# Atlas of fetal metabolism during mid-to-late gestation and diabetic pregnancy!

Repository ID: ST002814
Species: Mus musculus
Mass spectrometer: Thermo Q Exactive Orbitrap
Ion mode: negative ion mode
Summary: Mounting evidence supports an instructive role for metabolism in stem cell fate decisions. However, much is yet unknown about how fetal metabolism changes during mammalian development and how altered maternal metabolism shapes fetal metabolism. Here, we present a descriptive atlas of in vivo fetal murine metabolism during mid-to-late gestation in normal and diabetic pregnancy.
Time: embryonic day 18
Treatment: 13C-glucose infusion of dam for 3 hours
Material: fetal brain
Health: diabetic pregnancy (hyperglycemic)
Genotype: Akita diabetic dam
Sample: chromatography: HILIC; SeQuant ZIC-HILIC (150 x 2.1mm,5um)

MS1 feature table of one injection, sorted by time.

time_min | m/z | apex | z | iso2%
4.60 | 129.0371 | 1.5e5 | - | -
4.60 | 130.0406 | 1.5e5 | - | -
4.60 | 130.0810 | 1.3e5 | - | -
4.60 | 342.0130 | 9.6e4 | - | -
4.60 | 79.9556 | 8.0e4 | - | -
4.60 | 182.9381 | 8.0e4 | - | -
4.60 | 372.1045 | 5.0e4 | - | -
4.60 | 130.0925 | 4.7e4 | - | -
4.60 | 153.0005 | 4.6e4 | - | -
4.60 | 118.0496 | 4.5e4 | - | -
4.60 | 130.0948 | 4.4e4 | - | -
4.60 | 158.0809 | 4.0e4 | - | -
4.60 | 217.0516 | 3.5e4 | - | -
4.60 | 403.9436 | 3.4e4 | - | -
4.60 | 381.0416 | 3.0e4 | - | -
4.60 | 184.9344 | 2.8e4 | - | -
4.60 | 226.0744 | 2.7e4 | - | -
4.60 | 244.1184 | 2.5e4 | - | -
4.60 | 243.0868 | 2.2e4 | - | -
4.60 | 174.9535 | 2.2e4 | - | -
4.60 | 391.0473 | 2.2e4 | - | -
4.60 | 182.9804 | 2.1e4 | - | -
4.60 | 260.1287 | 1.7e4 | - | -
4.66 | 130.1018 | 2.2e5 | - | -
4.66 | 160.0966 | 9.9e4 | - | -
4.66 | 152.0502 | 8.7e4 | - | -
4.66 | 130.0901 | 8.6e4 | - | -
4.66 | 370.0917 | 8.4e4 | - | -
4.66 | 182.9698 | 7.6e4 | - | -
4.66 | 158.1173 | 7.5e4 | - | -
4.66 | 130.0651 | 6.4e4 | - | -
4.66 | 152.0062 | 5.8e4 | - | -
4.66 | 130.0755 | 5.0e4 | - | -
4.66 | 363.0893 | 4.4e4 | - | -
4.66 | 196.0717 | 3.6e4 | - | -
4.66 | 170.0787 | 3.5e4 | - | -
4.66 | 197.0211 | 3.3e4 | - | -
4.66 | 151.9750 | 2.7e4 | - | -
4.66 | 151.9926 | 2.4e4 | - | -
4.66 | 184.0968 | 2.0e4 | - | -
4.66 | 142.0859 | 2.0e4 | - | -
4.66 | 230.9854 | 1.7e4 | - | -
4.71 | 322.1135 | 1.6e5 | 1 | -
4.71 | 202.1075 | 9.6e4 | - | -
4.71 | 151.9796 | 6.9e4 | - | -
4.71 | 411.1260 | 6.7e4 | - | -
4.71 | 301.9998 | 6.3e4 | - | -
4.71 | 173.9829 | 6.2e4 | - | -
4.71 | 308.0728 | 4.0e4 | - | -
4.71 | 348.0905 | 3.5e4 | - | -
4.71 | 201.1122 | 3.0e4 | - | -
4.71 | 313.9303 | 2.8e4 | - | -
4.71 | 264.0734 | 2.6e4 | - | -
4.71 | 164.9539 | 1.9e4 | - | -
4.71 | 113.0343 | 1.5e4 | - | -
4.76 | 235.9528 | 2.2e5 | - | -
4.76 | 130.0690 | 2.2e5 | - | -
4.76 | 130.1249 | 2.2e5 | - | -
4.76 | 280.0779 | 1.5e5 | 1 | -
4.76 | 130.0819 | 1.1e5 | - | -
4.76 | 146.9646 | 1.1e5 | - | -
4.76 | 264.1083 | 6.4e4 | - | -
4.76 | 267.0827 | 6.1e4 | - | -
4.76 | 149.0434 | 5.1e4 | - | -
4.76 | 386.1198 | 4.3e4 | - | -
4.76 | 185.0260 | 4.1e4 | - | -
4.76 | 236.9791 | 3.8e4 | - | -
4.76 | 95.0035 | 3.5e4 | - | -
4.76 | 283.0883 | 3.0e4 | - | -
4.76 | 236.9524 | 3.0e4 | - | -
4.76 | 166.0293 | 3.0e4 | - | -
4.76 | 182.9739 | 3.0e4 | - | -
4.76 | 166.1097 | 2.9e4 | - | -
4.76 | 339.1219 | 2.5e4 | - | -
4.76 | 159.0762 | 2.2e4 | - | -
4.76 | 239.0644 | 2.1e4 | - | -
4.76 | 251.9991 | 2.0e4 | - | -
4.76 | 237.9497 | 1.8e4 | - | -
4.76 | 250.1442 | 1.6e4 | - | -
4.76 | 113.0595 | 1.6e4 | - | -
4.81 | 176.0553 | 1.7e5 | - | -
4.81 | 130.0407 | 1.6e5 | - | -
4.81 | 236.0041 | 1.2e5 | - | -
4.81 | 144.9741 | 5.2e4 | - | -
4.81 | 273.0758 | 4.8e4 | - | -
4.81 | 182.0482 | 4.7e4 | - | -
4.81 | 179.0655 | 3.3e4 | - | -
4.81 | 150.0159 | 3.2e4 | - | -
4.81 | 117.0738 | 2.3e4 | - | -
4.81 | 308.0803 | 2.2e4 | - | -
4.81 | 418.1827 | 1.8e4 | - | -
4.87 | 182.9910 | 1.1e5 | - | -
4.87 | 280.0855 | 9.2e4 | - | -
4.87 | 310.0960 | 8.1e4 | 1 | -
4.87 | 182.9551 | 7.7e4 | - | -
4.87 | 392.1126 | 7.1e4 | - | -
4.87 | 151.9506 | 6.9e4 | - | -
4.87 | 233.0206 | 3.8e4 | - | -
4.87 | 184.9871 | 3.7e4 | - | -
4.87 | 284.0818 | 3.7e4 | - | -
4.87 | 131.0440 | 3.5e4 | - | -
4.87 | 166.0764 | 3.2e4 | - | -
4.87 | 94.9894 | 3.1e4 | - | -
4.87 | 384.1517 | 3.1e4 | - | -
4.87 | 283.1328 | 2.9e4 | - | -
4.87 | 316.1159 | 2.8e4 | - | -
4.87 | 128.0498 | 2.4e4 | - | -
4.87 | 447.2085 | 2.3e4 | - | -
4.87 | 246.1088 | 2.2e4 | - | -
4.87 | 272.0183 | 2.1e4 | - | -
4.87 | 185.0920 | 1.7e4 | - | -
4.87 | 185.0443 | 1.6e4 | - | -
4.92 | 155.0085 | 1.6e5 | 1 | -
4.92 | 253.0494 | 1.2e5 | - | -
4.92 | 188.0352 | 9.8e4 | - | -
4.92 | 148.0620 | 7.2e4 | - | -
4.92 | 319.0760 | 6.3e4 | - | -
4.92 | 250.0674 | 6.2e4 | - | -
4.92 | 147.9942 | 6.2e4 | - | -
4.92 | 253.0308 | 4.9e4 | - | -
4.92 | 244.0309 | 4.3e4 | - | -
4.92 | 300.1193 | 3.3e4 | - | -
4.92 | 289.0550 | 3.1e4 | - | -
4.92 | 330.0685 | 2.9e4 | - | -
4.92 | 139.0500 | 2.7e4 | - | -
4.92 | 127.0499 | 2.7e4 | - | -
4.92 | 287.1243 | 2.3e4 | - | -
4.92 | 388.1354 | 2.3e4 | - | -
4.92 | 297.0939 | 2.1e4 | - | -
4.92 | 233.0772 | 2.1e4 | - | -
4.92 | 168.0572 | 1.8e4 | - | -
4.92 | 166.9562 | 1.5e4 | - | -
4.92 | 173.0809 | 1.5e4 | - | -
4.97 | 189.0871 | 5.5e4 | - | -
4.97 | 100.0390 | 4.7e4 | - | -
4.97 | 317.0999 | 4.2e4 | - | -
4.97 | 390.1332 | 4.0e4 | - | -
4.97 | 390.1148 | 4.0e4 | - | -
4.97 | 296.0730 | 3.8e4 | - | -
4.97 | 232.0252 | 3.4e4 | - | -
4.97 | 337.0876 | 3.2e4 | - | -
4.97 | 130.1075 | 2.8e4 | - | -
4.97 | 478.1599 | 2.7e4 | - | -
4.97 | 248.0772 | 2.0e4 | - | -
4.97 | 112.0390 | 1.8e4 | - | -
5.02 | 126.0183 | 1.8e5 | - | -
5.02 | 320.0103 | 1.4e5 | - | -
5.02 | 183.0294 | 1.3e5 | - | -
5.02 | 74.0234 | 9.4e4 | - | -
5.02 | 210.0432 | 7.1e4 | - | -
5.02 | 198.0537 | 4.9e4 | - | -
5.02 | 148.0243 | 4.7e4 | - | -
5.02 | 148.0367 | 4.0e4 | - | -
5.02 | 104.0339 | 3.4e4 | - | -
5.02 | 266.0626 | 3.4e4 | - | -
5.02 | 317.9946 | 3.4e4 | - | -
5.02 | 168.0267 | 3.0e4 | - | -
5.02 | 220.0276 | 2.8e4 | - | -
5.02 | 231.0228 | 2.5e4 | - | -
5.02 | 357.1330 | 2.5e4 | - | -
5.02 | 209.0405 | 2.5e4 | - | -
5.02 | 168.0402 | 2.4e4 | - | -
5.02 | 283.0679 | 2.4e4 | - | -
5.02 | 184.8955 | 2.1e4 | - | -
5.02 | 411.0889 | 1.8e4 | - | -
5.02 | 284.1441 | 1.6e4 | - | -
5.02 | 145.0606 | 1.6e4 | - | -
5.02 | 156.1017 | 1.3e4 | - | -
5.08 | 414.1696 | 2.4e5 | 1 | -
5.08 | 320.1608 | 1.7e5 | 1 | -
5.08 | 116.0339 | 1.6e5 | - | -
5.08 | 192.0324 | 1.5e5 | - | -
5.08 | 429.1532 | 1.2e5 | - | -
5.08 | 377.0470 | 7.7e4 | - | -
5.08 | 146.0636 | 5.8e4 | - | -
5.08 | 146.0907 | 5.7e4 | - | -
5.08 | 374.1145 | 4.7e4 | - | -
5.08 | 265.0566 | 4.6e4 | - | -
5.08 | 278.1240 | 4.5e4 | - | -
5.08 | 145.9971 | 3.8e4 | - | -
5.08 | 241.0378 | 3.7e4 | - | -
5.08 | 182.0116 | 3.1e4 | - | -
5.08 | 436.1512 | 2.6e4 | - | -
5.08 | 293.0987 | 2.3e4 | - | -
5.08 | 142.0649 | 2.1e4 | - | -
5.08 | 94.9915 | 2.1e4 | - | -
5.08 | 306.0757 | 2.0e4 | - | -
5.08 | 266.0889 | 1.9e4 | - | -
5.08 | 373.9710 | 1.6e4 | - | -
5.08 | 406.9013 | 1.5e4 | - | -
5.13 | 338.0723 | 1.6e5 | - | -
5.13 | 298.9559 | 1.5e5 | - | -
5.13 | 183.0271 | 1.0e5 | - | -
5.13 | 407.1717 | 7.9e4 | - | -
5.13 | 176.0011 | 7.8e4 | - | -
5.13 | 126.9037 | 6.5e4 | - | -
5.13 | 320.0616 | 5.1e4 | - | -
5.13 | 116.0492 | 4.6e4 | - | -
5.13 | 209.0230 | 2.8e4 | - | -
5.13 | 204.0790 | 2.8e4 | - | -
